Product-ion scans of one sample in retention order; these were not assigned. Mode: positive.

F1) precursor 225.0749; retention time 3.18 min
m/z (Th) | Relative
---: | ---:
103.0348 | 0.05
119.0429 | 0.04
120.0462 | 0.16
130.0370 | 0.06
152.0552 | 0.17
153.0497 | 0.13
154.0431 | 0.09
162.0556 | 0.04
170.0551 | 0.04
171.0540 | 0.04
178.0347 | 0.31
179.0614 | 1.00
180.0596 | 0.14
197.0667 | 0.05
198.0791 | 0.04
207.0551 | 0.37
208.0588 | 0.21

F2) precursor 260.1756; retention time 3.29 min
m/z (Th) | Relative
---: | ---:
116.0505 | 0.08
130.0670 | 0.20
146.0630 | 0.09
147.0678 | 0.41
148.0814 | 0.05
158.0604 | 0.12
159.0689 | 1.00
160.0742 | 0.25
162.0557 | 0.61
163.0630 | 0.06
170.0548 | 0.05
172.0774 | 0.17
173.0813 | 0.06
175.0626 | 0.98
176.0688 | 0.16
184.0730 | 0.17
186.0903 | 0.41
188.0694 | 0.19
198.0936 | 0.07
217.0084 | 0.05
242.1506 | 0.10
258.1528 | 0.12

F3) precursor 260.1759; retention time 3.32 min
m/z (Th) | Relative
---: | ---:
144.0453 | 0.10
146.0605 | 0.08
147.0697 | 0.18
156.0830 | 0.03
158.0613 | 0.13
159.0692 | 0.75
160.0739 | 0.10
162.0559 | 0.29
168.0827 | 0.03
172.0762 | 0.24
175.0635 | 1.00
176.0660 | 0.15
185.0917 | 0.04
186.0895 | 0.16
187.0840 | 0.03
188.0717 | 0.16
198.0931 | 0.06
200.1088 | 0.05
214.1189 | 0.06
242.1548 | 0.03
243.1612 | 0.04
258.1533 | 0.04

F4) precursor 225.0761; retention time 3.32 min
m/z (Th) | Relative
---: | ---:
101.0646 | 0.03
131.0493 | 0.02
143.0526 | 0.02
146.0566 | 0.03
152.0545 | 0.10
153.0481 | 0.06
170.0618 | 0.03
171.0578 | 0.03
177.0241 | 0.02
179.0616 | 1.00
180.0655 | 0.28
181.0759 | 0.03
197.0747 | 0.07
205.0105 | 0.02
207.0555 | 0.44
208.0579 | 0.06

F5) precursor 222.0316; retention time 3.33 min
m/z (Th) | Relative
---: | ---:
102.0280 | 0.07
132.0436 | 0.08
148.9984 | 0.06
152.0482 | 0.08
170.0635 | 0.05
171.0573 | 0.11
176.0163 | 0.06
177.0241 | 0.07
179.0602 | 1.00
180.0519 | 0.06
181.0753 | 0.05
197.0758 | 0.12
207.0587 | 0.20

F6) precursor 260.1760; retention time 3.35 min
m/z (Th) | Relative
---: | ---:
130.0676 | 0.10
133.0488 | 0.04
145.0535 | 0.07
146.0609 | 0.10
147.0686 | 0.22
158.0634 | 0.04
159.0692 | 1.00
160.0725 | 0.06
162.0557 | 0.35
163.0558 | 0.06
172.0738 | 0.29
173.0835 | 0.08
175.0663 | 0.80
176.0689 | 0.14
177.0701 | 0.06
184.0799 | 0.13
186.0903 | 0.40
188.0682 | 0.19
198.0880 | 0.07
199.0941 | 0.04
214.1170 | 0.04
258.1567 | 0.09

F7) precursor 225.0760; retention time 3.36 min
m/z (Th) | Relative
---: | ---:
130.0430 | 0.04
152.0517 | 0.07
153.0467 | 0.03
170.0583 | 0.03
179.0623 | 1.00
180.0620 | 0.23
197.0710 | 0.04
207.0568 | 0.33
208.0591 | 0.07

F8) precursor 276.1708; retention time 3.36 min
m/z (Th) | Relative
---: | ---:
95.0442 | 0.07
128.0531 | 0.07
134.0579 | 0.08
147.0633 | 0.12
154.0509 | 0.09
159.0706 | 0.07
160.0576 | 0.09
162.0556 | 0.10
174.0524 | 0.08
175.0647 | 0.98
176.0697 | 0.11
177.0686 | 0.12
186.0547 | 0.24
188.0718 | 0.43
189.0784 | 0.09
198.0940 | 0.16
200.0666 | 0.08
218.1464 | 0.08
258.1476 | 1.00
259.1544 | 0.22
260.1555 | 0.14
274.1797 | 0.18

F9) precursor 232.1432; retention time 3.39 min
m/z (Th) | Relative
---: | ---:
116.0504 | 0.08
120.0461 | 0.05
130.0594 | 0.06
135.0631 | 0.06
144.0448 | 0.07
146.0564 | 0.06
147.0669 | 0.04
150.0345 | 0.04
158.0612 | 0.10
159.0694 | 1.00
160.0763 | 0.08
162.0569 | 0.39
172.0825 | 0.10
173.0745 | 0.05
174.0593 | 0.04
175.0633 | 0.17
176.9179 | 0.03
186.0888 | 0.27
187.1009 | 0.05
188.0625 | 0.03
207.1326 | 0.04
214.1165 | 0.05

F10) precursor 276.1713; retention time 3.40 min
m/z (Th) | Relative
---: | ---:
146.0618 | 0.15
147.0705 | 0.23
158.0636 | 0.10
159.0681 | 0.24
160.0733 | 0.11
173.0768 | 0.08
174.0563 | 0.14
175.0632 | 1.00
176.0699 | 0.07
180.0640 | 0.06
184.0718 | 0.11
185.0937 | 0.07
188.0679 | 0.13
198.0965 | 0.07
202.0922 | 0.16
203.0886 | 0.08
207.0500 | 0.08
214.0792 | 0.07
227.1234 | 0.07
258.1522 | 0.70
259.0830 | 0.10
274.1808 | 0.22

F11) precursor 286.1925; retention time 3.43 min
m/z (Th) | Relative
---: | ---:
130.0630 | 0.17
158.0618 | 0.28
159.0696 | 0.37
162.0582 | 0.54
170.0808 | 0.30
172.0782 | 0.22
173.0725 | 0.30
174.0551 | 0.30
175.0628 | 1.00
176.0749 | 0.19
183.0751 | 0.30
184.0795 | 0.40
185.0785 | 0.22
186.0659 | 0.46
188.0747 | 0.40
194.0267 | 0.19
196.0706 | 0.18
198.0895 | 0.81
202.1119 | 0.21
216.0983 | 0.31
268.1677 | 0.20
270.1841 | 0.79

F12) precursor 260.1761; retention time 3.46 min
m/z (Th) | Relative
---: | ---:
120.0407 | 0.04
130.0677 | 0.08
133.0559 | 0.04
144.0455 | 0.04
146.0609 | 0.15
147.0703 | 0.17
158.0593 | 0.10
159.0697 | 0.90
160.0681 | 0.09
162.0578 | 0.17
163.0609 | 0.06
172.0791 | 0.27
175.0639 | 1.00
176.0688 | 0.27
184.0750 | 0.07
186.0903 | 0.52
187.0978 | 0.06
188.0789 | 0.10
189.0813 | 0.05
198.0923 | 0.07
214.1255 | 0.09
258.1528 | 0.10

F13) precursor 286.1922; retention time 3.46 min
m/z (Th) | Relative
---: | ---:
145.0527 | 0.11
158.0611 | 0.13
159.0662 | 1.00
160.0725 | 0.18
162.0546 | 0.21
172.0769 | 0.39
175.0678 | 0.15
176.0635 | 0.19
183.0723 | 0.13
184.0763 | 0.48
185.0851 | 0.16
186.0810 | 0.15
187.0960 | 0.11
188.0761 | 0.39
198.0899 | 0.59
199.0996 | 0.19
211.0961 | 0.11
212.1120 | 0.22
213.1132 | 0.16
238.1222 | 0.12
240.1353 | 0.13
270.1866 | 0.41

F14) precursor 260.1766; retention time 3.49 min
m/z (Th) | Relative
---: | ---:
120.0463 | 0.04
144.0422 | 0.04
146.0630 | 0.13
147.0674 | 0.20
158.0629 | 0.09
159.0682 | 1.00
160.0686 | 0.07
162.0549 | 0.39
172.0760 | 0.33
173.0833 | 0.06
175.0634 | 0.85
176.0677 | 0.27
183.0703 | 0.05
184.0819 | 0.06
185.0870 | 0.06
186.0900 | 0.27
187.0923 | 0.09
188.0690 | 0.10
189.0738 | 0.04
198.0931 | 0.09
214.1168 | 0.04
258.1506 | 0.16

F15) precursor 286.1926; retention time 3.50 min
m/z (Th) | Relative
---: | ---:
144.0366 | 0.09
146.0591 | 0.12
156.0827 | 0.19
158.0601 | 0.19
159.0711 | 0.40
160.0774 | 0.17
162.0527 | 0.10
172.0723 | 0.23
174.0580 | 0.13
175.0621 | 0.48
176.0668 | 0.09
183.0717 | 0.21
184.0758 | 0.58
185.0853 | 0.40
188.0628 | 0.09
197.0770 | 0.12
198.0903 | 1.00
199.1301 | 0.10
202.0868 | 0.09
210.0973 | 0.11
214.0883 | 0.10
270.1850 | 0.28

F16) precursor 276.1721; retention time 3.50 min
m/z (Th) | Relative
---: | ---:
132.0799 | 0.05
133.0413 | 0.07
144.0450 | 0.06
146.0581 | 0.13
147.0807 | 0.06
159.0632 | 0.08
161.0831 | 0.12
170.0715 | 0.05
175.0641 | 1.00
176.0639 | 0.06
177.0407 | 0.19
178.0429 | 0.06
186.0541 | 0.09
188.0788 | 0.15
189.0785 | 0.06
202.0920 | 0.18
207.0045 | 0.05
258.1653 | 0.05
259.1555 | 0.06
272.1975 | 0.06
273.2006 | 0.08
274.1850 | 0.20

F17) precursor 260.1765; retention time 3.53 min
m/z (Th) | Relative
---: | ---:
130.0616 | 0.04
146.0617 | 0.17
147.0671 | 0.33
158.0669 | 0.05
159.0699 | 0.80
160.0702 | 0.10
162.0564 | 0.21
172.0754 | 0.22
174.0634 | 0.04
175.0639 | 1.00
176.0726 | 0.11
184.0769 | 0.05
186.0902 | 0.41
188.0730 | 0.19
189.0805 | 0.07
198.0940 | 0.12
199.0956 | 0.07
200.1084 | 0.05
202.0890 | 0.04
212.1069 | 0.06
214.1222 | 0.05
258.1541 | 0.09

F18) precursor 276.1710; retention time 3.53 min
m/z (Th) | Relative
---: | ---:
119.0776 | 0.05
132.0434 | 0.04
146.0617 | 0.10
147.0689 | 0.18
159.0717 | 0.08
161.0427 | 0.04
173.0688 | 0.05
174.0765 | 0.05
175.0646 | 1.00
178.0480 | 0.06
185.0766 | 0.07
186.0861 | 0.04
188.0720 | 0.27
189.0782 | 0.12
200.0695 | 0.05
202.0891 | 0.08
202.1635 | 0.05
203.0924 | 0.05
217.1024 | 0.05
230.0244 | 0.05
258.1551 | 0.11
274.1832 | 0.32

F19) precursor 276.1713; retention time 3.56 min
m/z (Th) | Relative
---: | ---:
136.0876 | 0.09
146.0624 | 0.32
147.0665 | 0.12
156.0908 | 0.07
160.0656 | 0.06
162.0555 | 0.07
164.0578 | 0.07
172.0770 | 0.07
173.0773 | 0.10
174.0543 | 0.20
175.0645 | 1.00
176.0676 | 0.55
178.0516 | 0.12
186.0852 | 0.07
188.0715 | 0.35
189.0727 | 0.07
202.0871 | 0.17
203.0937 | 0.14
216.1040 | 0.07
258.1451 | 0.08
273.2051 | 0.08
274.1859 | 0.19

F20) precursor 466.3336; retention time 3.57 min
m/z (Th) | Relative
---: | ---:
147.1137 | 0.14
158.0798 | 0.14
171.1155 | 0.12
173.1360 | 0.13
183.1116 | 0.31
209.1349 | 0.24
211.1496 | 0.18
213.1612 | 0.12
215.1802 | 0.11
223.1454 | 0.19
227.1458 | 0.66
228.1484 | 0.12
239.1719 | 0.14
243.1809 | 0.15
255.1735 | 0.14
295.2389 | 0.11
319.2448 | 0.55
320.2430 | 0.17
337.2527 | 1.00
338.2603 | 0.19
412.2845 | 0.98
413.2886 | 0.34

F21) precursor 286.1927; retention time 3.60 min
m/z (Th) | Relative
---: | ---:
144.0453 | 0.12
148.0740 | 0.12
158.0613 | 0.25
159.0697 | 1.00
160.0785 | 0.22
162.0540 | 0.45
170.0619 | 0.17
171.0708 | 0.20
172.0756 | 0.17
173.0814 | 0.16
174.0625 | 0.13
175.0655 | 0.46
176.0723 | 0.22
183.0696 | 0.53
184.0805 | 0.96
185.0826 | 0.19
186.0633 | 0.40
188.0715 | 0.17
198.0948 | 0.65
212.1045 | 0.14
226.1224 | 0.15
270.1858 | 0.19

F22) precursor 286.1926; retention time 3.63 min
m/z (Th) | Relative
---: | ---:
146.0579 | 0.19
158.0606 | 0.17
159.0669 | 1.00
160.0742 | 0.16
162.0562 | 0.24
172.0779 | 0.22
173.0823 | 0.12
174.0543 | 0.16
175.0647 | 0.49
183.0708 | 0.21
184.0755 | 0.43
185.0825 | 0.14
186.0591 | 0.22
187.0884 | 0.16
188.0737 | 0.26
198.0908 | 0.69
199.0949 | 0.14
202.0834 | 0.13
212.1088 | 0.10
240.1427 | 0.17
270.1856 | 0.38
271.1888 | 0.10

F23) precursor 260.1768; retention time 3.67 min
m/z (Th) | Relative
---: | ---:
130.0672 | 0.06
144.0467 | 0.04
146.0598 | 0.11
147.0685 | 0.12
158.0603 | 0.15
159.0689 | 1.00
160.0732 | 0.09
162.0557 | 0.25
163.0581 | 0.04
172.0772 | 0.34
173.0807 | 0.06
175.0641 | 0.67
176.0661 | 0.12
183.0687 | 0.05
184.0747 | 0.11
186.0893 | 0.39
187.0932 | 0.06
188.0718 | 0.16
198.0938 | 0.12
200.1031 | 0.04
212.1037 | 0.04
258.1510 | 0.09

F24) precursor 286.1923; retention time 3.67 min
m/z (Th) | Relative
---: | ---:
120.0462 | 0.08
144.0450 | 0.13
146.0596 | 0.12
156.0822 | 0.07
158.0610 | 0.25
159.0677 | 1.00
160.0742 | 0.14
162.0582 | 0.32
167.0756 | 0.07
172.0793 | 0.19
175.0622 | 0.29
176.0708 | 0.08
183.0699 | 0.20
184.0768 | 0.52
185.0845 | 0.26
186.0641 | 0.26
198.0924 | 0.73
212.1038 | 0.10
226.1201 | 0.08
240.1325 | 0.08
270.1930 | 0.14
271.1887 | 0.07

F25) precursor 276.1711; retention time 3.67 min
m/z (Th) | Relative
---: | ---:
91.0541 | 0.04
146.0619 | 0.21
147.0670 | 0.17
159.0685 | 0.20
160.0663 | 0.06
161.0494 | 0.04
162.0715 | 0.05
172.0760 | 0.05
174.0511 | 0.05
175.0643 | 1.00
176.0695 | 0.22
184.0806 | 0.04
186.0847 | 0.04
188.0694 | 0.17
189.0761 | 0.06
191.0536 | 0.05
199.1027 | 0.05
202.0868 | 0.17
258.1549 | 0.04
260.1558 | 0.06
273.1551 | 0.06
274.1826 | 0.35

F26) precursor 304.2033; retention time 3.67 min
m/z (Th) | Relative
---: | ---:
129.0719 | 0.07
133.0486 | 0.10
146.0562 | 0.11
157.0876 | 0.08
159.0670 | 0.31
162.0553 | 0.12
172.0778 | 0.07
174.0531 | 0.14
175.0575 | 0.13
176.0733 | 0.13
184.0806 | 0.07
186.0811 | 0.09
188.0646 | 0.21
202.0818 | 0.08
203.0252 | 0.09
214.0793 | 0.07
240.1329 | 0.10
258.1549 | 0.09
284.1722 | 0.21
286.1792 | 1.00
287.1880 | 0.24
302.1784 | 0.13

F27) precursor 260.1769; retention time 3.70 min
m/z (Th) | Relative
---: | ---:
120.0464 | 0.03
130.0673 | 0.03
146.0615 | 0.05
147.0665 | 0.05
158.0608 | 0.12
159.0695 | 1.00
160.0718 | 0.07
162.0547 | 0.22
172.0776 | 0.14
175.0642 | 0.39
176.0712 | 0.08
183.0724 | 0.03
184.0763 | 0.09
186.0902 | 0.37
187.0964 | 0.04
188.0712 | 0.08
198.0907 | 0.09
199.0943 | 0.04
200.1026 | 0.05
214.1223 | 0.03
242.1577 | 0.03
258.1520 | 0.06

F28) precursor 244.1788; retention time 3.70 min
m/z (Th) | Relative
---: | ---:
130.0661 | 0.04
145.0568 | 0.03
154.0747 | 0.04
158.0614 | 0.07
159.0700 | 1.00
160.0799 | 0.08
162.0594 | 0.04
172.0778 | 0.30
172.7923 | 0.03
173.0893 | 0.10
175.0640 | 0.13
184.0758 | 0.17
185.0815 | 0.07
186.0679 | 0.03
187.0941 | 0.03
188.0689 | 0.03
197.0846 | 0.04
198.0970 | 0.03
200.1113 | 0.03
214.0879 | 0.03
228.0568 | 0.04
242.1522 | 0.13

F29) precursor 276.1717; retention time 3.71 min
m/z (Th) | Relative
---: | ---:
104.0595 | 0.04
146.0628 | 0.06
147.0713 | 0.07
148.0662 | 0.06
159.0673 | 0.07
160.0415 | 0.04
162.0475 | 0.04
173.0728 | 0.04
174.0565 | 0.04
175.0634 | 1.00
175.9993 | 0.04
176.0585 | 0.03
186.0572 | 0.08
187.0794 | 0.04
188.0741 | 0.08
200.1207 | 0.03
201.0818 | 0.04
202.0868 | 0.11
203.0892 | 0.03
214.1264 | 0.03
273.2069 | 0.03
274.1832 | 0.22

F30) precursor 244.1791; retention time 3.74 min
m/z (Th) | Relative
---: | ---:
91.0542 | 0.05
92.0666 | 0.06
146.0597 | 0.10
158.0613 | 0.04
159.0659 | 1.00
160.0752 | 0.14
162.0555 | 0.11
172.0749 | 0.30
173.0844 | 0.22
174.0513 | 0.05
175.0675 | 0.09
176.0754 | 0.05
184.0766 | 0.05
185.0681 | 0.07
186.0857 | 0.05
197.0955 | 0.16
199.0740 | 0.06
200.0951 | 0.05
202.0911 | 0.07
212.0885 | 0.04
226.0935 | 0.05
242.1581 | 0.04

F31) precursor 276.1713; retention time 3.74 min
m/z (Th) | Relative
---: | ---:
132.0800 | 0.05
134.0579 | 0.04
147.1059 | 0.03
159.0833 | 0.07
160.0737 | 0.04
161.0509 | 0.05
162.0555 | 0.04
171.0706 | 0.04
173.0856 | 0.04
174.0574 | 0.04
175.0649 | 1.00
176.0716 | 0.13
177.0663 | 0.05
178.0470 | 0.09
184.0809 | 0.04
188.0755 | 0.06
189.0843 | 0.08
202.0822 | 0.16
209.0732 | 0.05
215.1254 | 0.04
256.1723 | 0.04
274.1788 | 0.45

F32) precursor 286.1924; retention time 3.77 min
m/z (Th) | Relative
---: | ---:
145.0525 | 0.10
146.0634 | 0.30
158.0604 | 0.21
159.0698 | 0.92
160.0739 | 0.26
162.0545 | 0.33
172.0755 | 0.44
174.0563 | 0.13
175.0607 | 0.65
176.0663 | 0.14
183.0731 | 0.18
184.0763 | 1.00
185.0819 | 0.40
186.0802 | 0.36
188.0710 | 0.21
198.0929 | 0.84
199.0942 | 0.26
212.1104 | 0.15
226.1240 | 0.11
228.1239 | 0.13
240.1406 | 0.10
270.1866 | 0.52

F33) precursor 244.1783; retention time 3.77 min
m/z (Th) | Relative
---: | ---:
64.9697 | 0.05
113.9658 | 0.05
117.0690 | 0.07
118.0712 | 0.08
130.0659 | 0.08
131.0710 | 0.08
146.0563 | 0.06
146.9744 | 0.06
158.0601 | 0.06
159.0693 | 1.00
160.0694 | 0.10
172.0782 | 0.35
173.0855 | 0.10
175.0625 | 0.33
182.0627 | 0.05
184.0764 | 0.17
186.0661 | 0.05
190.0874 | 0.04
198.1058 | 0.05
199.0617 | 0.05
202.0979 | 0.06
242.1495 | 0.17

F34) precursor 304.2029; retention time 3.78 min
m/z (Th) | Relative
---: | ---:
118.0434 | 0.07
128.0602 | 0.07
144.0430 | 0.19
156.0429 | 0.07
158.0546 | 0.12
159.0674 | 0.12
160.0735 | 0.14
162.0541 | 0.15
172.0761 | 0.08
174.0596 | 0.11
175.0657 | 0.30
184.0761 | 0.07
188.0693 | 0.21
198.0928 | 0.23
200.0652 | 0.18
201.0774 | 0.07
226.1258 | 0.07
284.1719 | 0.08
285.1740 | 0.12
286.1803 | 1.00
287.1848 | 0.35
288.1849 | 0.08

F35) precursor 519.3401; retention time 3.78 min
m/z (Th) | Relative
---: | ---:
127.1098 | 0.02
132.0433 | 0.03
146.0486 | 0.03
159.0766 | 0.02
162.0515 | 0.03
188.0978 | 0.03
203.1162 | 0.04
228.1335 | 0.02
229.1744 | 0.02
232.1658 | 0.03
244.0860 | 0.02
258.1491 | 0.11
259.1429 | 0.03
260.1643 | 1.00
261.1646 | 0.14
262.1436 | 0.02
276.1553 | 0.02
280.9531 | 0.03
289.1966 | 0.03
336.0704 | 0.03
377.2709 | 0.03
470.1278 | 0.03

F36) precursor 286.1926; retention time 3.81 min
m/z (Th) | Relative
---: | ---:
146.0581 | 0.07
158.0592 | 0.15
159.0704 | 1.00
160.0749 | 0.15
162.0529 | 0.37
172.0756 | 0.34
173.0836 | 0.10
174.0598 | 0.14
175.0632 | 0.27
183.0689 | 0.21
184.0769 | 0.60
185.0833 | 0.20
186.0659 | 0.22
188.0755 | 0.14
198.0926 | 0.57
199.0965 | 0.18
202.0863 | 0.06
212.1063 | 0.13
213.1078 | 0.06
240.1437 | 0.07
268.1752 | 0.06
270.1862 | 0.99

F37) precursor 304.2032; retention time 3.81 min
m/z (Th) | Relative
---: | ---:
119.9207 | 0.21
132.0361 | 0.09
146.0618 | 0.17
158.0640 | 0.08
159.0645 | 0.13
172.0809 | 0.17
173.0857 | 0.09
175.0597 | 0.17
176.0669 | 0.19
177.0714 | 0.16
185.0786 | 0.11
188.0699 | 0.25
198.0970 | 0.14
200.0846 | 0.09
201.0791 | 0.09
202.0506 | 0.09
202.1143 | 0.10
226.1261 | 0.26
284.1706 | 0.13
286.1838 | 1.00
287.1853 | 0.21
302.1734 | 0.12

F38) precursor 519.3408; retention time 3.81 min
m/z (Th) | Relative
---: | ---:
159.0753 | 0.02
162.0556 | 0.04
167.1418 | 0.03
239.1128 | 0.03
258.1488 | 0.16
259.1476 | 0.04
260.1653 | 1.00
261.1733 | 0.12

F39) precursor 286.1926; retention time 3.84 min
m/z (Th) | Relative
---: | ---:
146.0612 | 0.16
147.0649 | 0.10
158.0592 | 0.23
159.0688 | 1.00
160.0759 | 0.20
162.0557 | 0.38
172.0770 | 0.25
173.0812 | 0.15
174.0512 | 0.09
175.0642 | 0.72
183.0672 | 0.26
184.0774 | 0.50
185.0829 | 0.28
186.0636 | 0.30
188.0698 | 0.13
198.0927 | 0.75
199.0933 | 0.17
202.0884 | 0.10
212.1097 | 0.10
226.1246 | 0.10
240.1375 | 0.25
270.1860 | 0.21

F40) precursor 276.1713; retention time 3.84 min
m/z (Th) | Relative
---: | ---:
132.0432 | 0.07
143.0674 | 0.04
146.0601 | 0.08
147.0671 | 0.18
149.0291 | 0.03
158.0556 | 0.03
159.0690 | 0.12
160.0737 | 0.09
162.0633 | 0.05
172.0752 | 0.03
174.0594 | 0.04
175.0636 | 1.00
176.0674 | 0.04
188.0753 | 0.08
189.0779 | 0.05
202.0901 | 0.27
204.0681 | 0.06
230.1180 | 0.08
248.1656 | 0.04
269.1246 | 0.03
273.1971 | 0.08
274.1851 | 0.31

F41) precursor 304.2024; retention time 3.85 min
m/z (Th) | Relative
---: | ---:
130.0730 | 0.10
146.0638 | 0.17
147.0824 | 0.08
158.0556 | 0.14
159.0672 | 0.26
162.0521 | 0.10
172.0865 | 0.07
175.0630 | 0.12
184.0719 | 0.24
185.0937 | 0.07
188.0742 | 0.16
198.0876 | 0.18
199.0754 | 0.10
219.1072 | 0.07
234.0827 | 0.08
240.1483 | 0.08
248.1455 | 0.10
254.1456 | 0.12
268.1714 | 0.10
284.1605 | 0.10
286.1811 | 1.00
287.1897 | 0.16

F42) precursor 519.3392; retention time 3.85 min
m/z (Th) | Relative
---: | ---:
147.0592 | 0.04
159.0692 | 0.05
160.0692 | 0.03
162.0586 | 0.03
163.0547 | 0.04
171.0702 | 0.03
172.0805 | 0.02
176.0665 | 0.03
184.0805 | 0.05
198.0876 | 0.05
258.1490 | 0.41
259.1505 | 0.07
260.1645 | 1.00
261.1670 | 0.19
262.1736 | 0.08
276.1550 | 0.04
334.3079 | 0.03
368.0421 | 0.03
503.3522 | 0.04

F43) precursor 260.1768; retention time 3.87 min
m/z (Th) | Relative
---: | ---:
130.0651 | 0.05
144.0465 | 0.07
146.0608 | 0.13
147.0677 | 0.22
158.0616 | 0.14
159.0685 | 1.00
160.0720 | 0.11
162.0556 | 0.20
172.0769 | 0.25
173.0791 | 0.05
175.0627 | 0.92
176.0683 | 0.13
183.0678 | 0.10
184.0749 | 0.17
186.0898 | 0.44
188.0703 | 0.14
189.0781 | 0.06
198.0910 | 0.23
199.0950 | 0.07
200.1011 | 0.05
212.1079 | 0.04
258.1490 | 0.15

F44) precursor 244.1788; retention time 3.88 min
m/z (Th) | Relative
---: | ---:
117.0824 | 0.03
140.0563 | 0.03
145.0484 | 0.02
146.0596 | 0.03
159.0671 | 1.00
160.0697 | 0.15
163.0462 | 0.02
167.0833 | 0.03
168.0817 | 0.07
170.0625 | 0.02
172.0749 | 0.26
173.0864 | 0.11
175.0611 | 0.08
178.0762 | 0.03
184.0762 | 0.47
185.0821 | 0.33
186.0625 | 0.15
187.0602 | 0.04
198.0924 | 0.05
199.1009 | 0.02
230.8459 | 0.03
242.1542 | 0.48

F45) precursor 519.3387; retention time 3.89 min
m/z (Th) | Relative
---: | ---:
159.0673 | 0.08
160.0729 | 0.02
172.0717 | 0.02
198.0871 | 0.02
245.1817 | 0.03
258.1491 | 0.28
259.1478 | 0.05
260.1651 | 1.00
261.1643 | 0.11
325.3704 | 0.03

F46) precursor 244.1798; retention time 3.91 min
m/z (Th) | Relative
---: | ---:
130.0656 | 0.08
145.0499 | 0.02
158.0595 | 0.05
159.0693 | 1.00
160.0717 | 0.14
162.0546 | 0.02
168.0824 | 0.02
172.0766 | 0.29
173.0822 | 0.07
175.0616 | 0.03
184.0757 | 0.10
185.0855 | 0.04
186.0560 | 0.18
242.1545 | 0.03

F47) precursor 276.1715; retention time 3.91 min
m/z (Th) | Relative
---: | ---:
116.0504 | 0.03
119.0774 | 0.03
146.0575 | 0.10
147.0658 | 0.17
159.0712 | 0.04
160.0894 | 0.03
162.0581 | 0.04
172.0798 | 0.03
175.0650 | 1.00
176.0689 | 0.13
178.0511 | 0.06
188.0695 | 0.17
189.0758 | 0.13
191.0615 | 0.04
192.0712 | 0.05
202.0874 | 0.13
203.0909 | 0.07
207.0500 | 0.03
230.1207 | 0.05
259.1490 | 0.03
273.2004 | 0.05
274.1794 | 0.34

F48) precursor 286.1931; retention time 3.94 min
m/z (Th) | Relative
---: | ---:
144.0455 | 0.08
146.0615 | 0.22
147.0676 | 0.08
156.0799 | 0.14
158.0623 | 0.20
159.0687 | 1.00
160.0762 | 0.20
162.0555 | 0.27
171.0727 | 0.11
172.0778 | 0.23
174.0528 | 0.17
175.0648 | 0.42
176.0697 | 0.10
183.0689 | 0.22
184.0770 | 0.65
185.0824 | 0.21
186.0643 | 0.48
188.0708 | 0.20
198.0919 | 0.69
199.0940 | 0.13
212.1046 | 0.20
226.1237 | 0.08

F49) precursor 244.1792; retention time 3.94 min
m/z (Th) | Relative
---: | ---:
107.0321 | 0.05
120.0322 | 0.04
120.0811 | 0.05
140.0567 | 0.03
146.0607 | 0.07
154.0744 | 0.05
158.0636 | 0.15
159.0682 | 1.00
160.0676 | 0.11
161.0830 | 0.04
172.0771 | 0.29
173.0807 | 0.06
174.0510 | 0.05
184.0805 | 0.04
185.1111 | 0.04
186.0571 | 0.37
188.0740 | 0.07
200.0661 | 0.04
202.0817 | 0.08
203.0887 | 0.05
211.0497 | 0.07
242.1536 | 0.06

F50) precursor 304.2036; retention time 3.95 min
m/z (Th) | Relative
---: | ---:
146.0591 | 0.04
148.0813 | 0.03
158.0618 | 0.11
159.0695 | 0.34
162.0543 | 0.03
172.0736 | 0.10
174.0564 | 0.03
175.0629 | 0.07
176.0708 | 0.11
177.0765 | 0.03
183.0629 | 0.04
184.0773 | 0.08
185.0831 | 0.04
186.0647 | 0.05
188.0687 | 0.04
198.0925 | 0.13
199.0968 | 0.04
212.1093 | 0.04
226.1194 | 0.06
284.2101 | 0.03
286.1809 | 1.00
287.1841 | 0.20

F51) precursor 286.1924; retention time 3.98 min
m/z (Th) | Relative
---: | ---:
130.0637 | 0.11
146.0598 | 0.12
147.0696 | 0.15
158.0606 | 0.33
159.0696 | 1.00
160.0697 | 0.12
162.0572 | 0.38
163.0630 | 0.11
172.0765 | 0.52
175.0639 | 0.67
176.0681 | 0.13
183.0674 | 0.25
184.0763 | 0.50
185.0820 | 0.30
186.0712 | 0.13
188.0673 | 0.16
196.0724 | 0.15
198.0928 | 0.90
199.0981 | 0.18
212.1095 | 0.22
226.1263 | 0.18
270.1730 | 0.12

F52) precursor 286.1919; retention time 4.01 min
m/z (Th) | Relative
---: | ---:
146.0609 | 0.09
158.0610 | 0.13
159.0692 | 1.00
160.0731 | 0.08
162.0577 | 0.20
170.0591 | 0.06
172.0765 | 0.40
173.0838 | 0.08
174.0583 | 0.07
175.0638 | 0.63
176.0710 | 0.07
183.0721 | 0.12
184.0762 | 0.38
185.0836 | 0.17
186.0646 | 0.29
188.0733 | 0.26
196.0794 | 0.06
198.0925 | 0.43
199.0983 | 0.09
200.0830 | 0.06
202.0881 | 0.08
212.1055 | 0.12

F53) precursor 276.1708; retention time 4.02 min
m/z (Th) | Relative
---: | ---:
132.0509 | 0.03
146.0596 | 0.13
147.0679 | 0.13
148.0740 | 0.03
159.0694 | 0.10
172.0739 | 0.05
173.0745 | 0.03
174.0627 | 0.04
175.0632 | 1.00
176.0681 | 0.24
178.0511 | 0.05
186.0894 | 0.03
188.0694 | 0.18
189.0814 | 0.07
192.0642 | 0.02
202.0886 | 0.19
216.1013 | 0.07
230.1144 | 0.03
231.1234 | 0.03
259.1499 | 0.02
273.2125 | 0.02
274.1826 | 0.22

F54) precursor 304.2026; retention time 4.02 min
m/z (Th) | Relative
---: | ---:
133.0489 | 0.07
146.0606 | 0.18
158.0561 | 0.13
159.0686 | 0.37
160.0770 | 0.15
162.0638 | 0.09
172.0726 | 0.15
175.0625 | 0.28
176.0706 | 0.23
178.0773 | 0.08
186.0554 | 0.35
190.0790 | 0.08
198.0945 | 0.11
201.0750 | 0.18
229.1170 | 0.08
256.1723 | 0.15
284.1672 | 0.12
285.1789 | 0.08
286.1831 | 1.00
287.1871 | 0.50
291.7174 | 0.08
302.1747 | 0.29

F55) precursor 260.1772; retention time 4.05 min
m/z (Th) | Relative
---: | ---:
133.0560 | 0.02
144.0441 | 0.04
146.0619 | 0.17
147.0692 | 0.22
158.0626 | 0.08
159.0703 | 0.79
160.0732 | 0.11
162.0560 | 0.31
172.0771 | 0.21
173.0827 | 0.03
174.0594 | 0.04
175.0656 | 1.00
176.0701 | 0.14
186.0912 | 0.31
187.0902 | 0.04
188.0727 | 0.16
189.0799 | 0.06
200.1071 | 0.03
202.0875 | 0.03
214.1261 | 0.03
258.1536 | 0.05

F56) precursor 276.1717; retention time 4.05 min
m/z (Th) | Relative
---: | ---:
132.0508 | 0.03
146.0623 | 0.07
147.0700 | 0.09
159.0697 | 0.13
162.0570 | 0.04
172.0788 | 0.03
174.0571 | 0.04
175.0650 | 1.00
176.0672 | 0.11
177.0718 | 0.02
178.0511 | 0.05
188.0732 | 0.22
189.0780 | 0.07
202.0867 | 0.10
203.0918 | 0.03
216.1048 | 0.04
230.1190 | 0.05
242.1492 | 0.02
274.1821 | 0.32

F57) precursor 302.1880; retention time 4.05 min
m/z (Th) | Relative
---: | ---:
132.0513 | 0.14
133.0493 | 0.06
147.0636 | 0.06
158.0617 | 0.09
159.0669 | 0.21
174.0572 | 0.08
175.0624 | 0.19
176.0703 | 0.26
176.9399 | 0.06
184.0774 | 0.18
186.0550 | 0.18
188.0775 | 0.16
189.0879 | 0.05
200.0674 | 0.05
214.0848 | 0.05
216.1091 | 0.08
218.9859 | 0.07
240.0905 | 0.06
256.1631 | 0.10
286.1823 | 1.00
287.1962 | 0.06
300.2000 | 0.18

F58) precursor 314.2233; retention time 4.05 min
m/z (Th) | Relative
---: | ---:
95.0880 | 0.17
134.0658 | 0.24
158.0629 | 0.24
159.0715 | 0.63
172.0741 | 0.29
175.0619 | 0.46
176.0761 | 0.21
184.0755 | 1.00
185.0775 | 0.24
186.0935 | 0.19
189.0791 | 0.22
196.0807 | 0.20
197.0764 | 0.21
198.0978 | 0.32
200.0674 | 0.17
224.1090 | 0.39
227.1187 | 0.19
231.1483 | 0.19
265.1259 | 0.21
296.1962 | 0.52
298.2099 | 0.30
312.1990 | 0.60

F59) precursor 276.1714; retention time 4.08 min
m/z (Th) | Relative
---: | ---:
146.0639 | 0.08
147.0693 | 0.09
159.0691 | 0.08
160.0489 | 0.02
162.0561 | 0.04
172.0801 | 0.03
174.0582 | 0.04
175.0638 | 1.00
176.0675 | 0.09
178.0476 | 0.03
186.0914 | 0.03
188.0745 | 0.15
189.0836 | 0.05
202.0869 | 0.09
216.1027 | 0.02
242.1567 | 0.02
274.1819 | 0.27

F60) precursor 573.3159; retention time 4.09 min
m/z (Th) | Relative
---: | ---:
159.0757 | 0.07
160.0821 | 0.07
189.0837 | 0.06
190.0353 | 0.05
249.1417 | 0.06
286.1821 | 1.00
287.1875 | 0.22
288.1909 | 0.33
288.2878 | 0.06
289.2097 | 0.05
290.1631 | 0.04
298.1475 | 0.10
299.1348 | 0.06
314.2175 | 0.12
315.2121 | 0.09
351.2427 | 0.04
361.1309 | 0.10
367.1884 | 0.05

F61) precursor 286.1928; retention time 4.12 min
m/z (Th) | Relative
---: | ---:
146.0594 | 0.13
147.0666 | 0.09
158.0602 | 0.21
159.0686 | 1.00
160.0718 | 0.15
162.0540 | 0.36
172.0747 | 0.31
174.0521 | 0.17
175.0625 | 0.50
176.0690 | 0.09
183.0664 | 0.22
184.0767 | 0.63
185.0816 | 0.20
186.0713 | 0.06
188.0687 | 0.17
196.0770 | 0.06
198.0914 | 0.81
199.0956 | 0.15
212.1068 | 0.15
226.1246 | 0.12
240.1360 | 0.14
270.1878 | 0.08

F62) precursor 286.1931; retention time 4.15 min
m/z (Th) | Relative
---: | ---:
146.0622 | 0.17
158.0608 | 0.35
159.0691 | 1.00
160.0738 | 0.25
162.0552 | 0.42
172.0772 | 0.32
174.0572 | 0.16
175.0631 | 0.59
176.0714 | 0.09
183.0678 | 0.44
184.0770 | 0.93
185.0836 | 0.29
186.0643 | 0.40
187.0961 | 0.09
188.0708 | 0.23
189.0781 | 0.11
198.0921 | 1.00
199.0979 | 0.13
202.0864 | 0.11
212.1100 | 0.18
226.1210 | 0.12
240.1428 | 0.13

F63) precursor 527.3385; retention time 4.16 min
m/z (Th) | Relative
---: | ---:
159.0754 | 0.04
185.0769 | 0.05
199.0492 | 0.07
210.2270 | 0.06
211.0596 | 0.04
211.1522 | 0.07
240.1688 | 0.04
260.0340 | 0.08
260.1714 | 0.04
261.1615 | 0.11
270.1871 | 1.00
271.1930 | 0.19
272.1990 | 0.12
286.1916 | 0.06
294.9378 | 0.04
349.9651 | 0.04
357.1989 | 0.04
381.2563 | 0.07
387.0028 | 0.04

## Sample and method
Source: Pseudomonas aeruginosa
MS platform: microTOF LC
Preparation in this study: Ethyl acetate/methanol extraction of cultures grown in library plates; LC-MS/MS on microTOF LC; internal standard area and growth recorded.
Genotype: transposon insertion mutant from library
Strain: PA14
Extract: ethyl acetate/methanol
Data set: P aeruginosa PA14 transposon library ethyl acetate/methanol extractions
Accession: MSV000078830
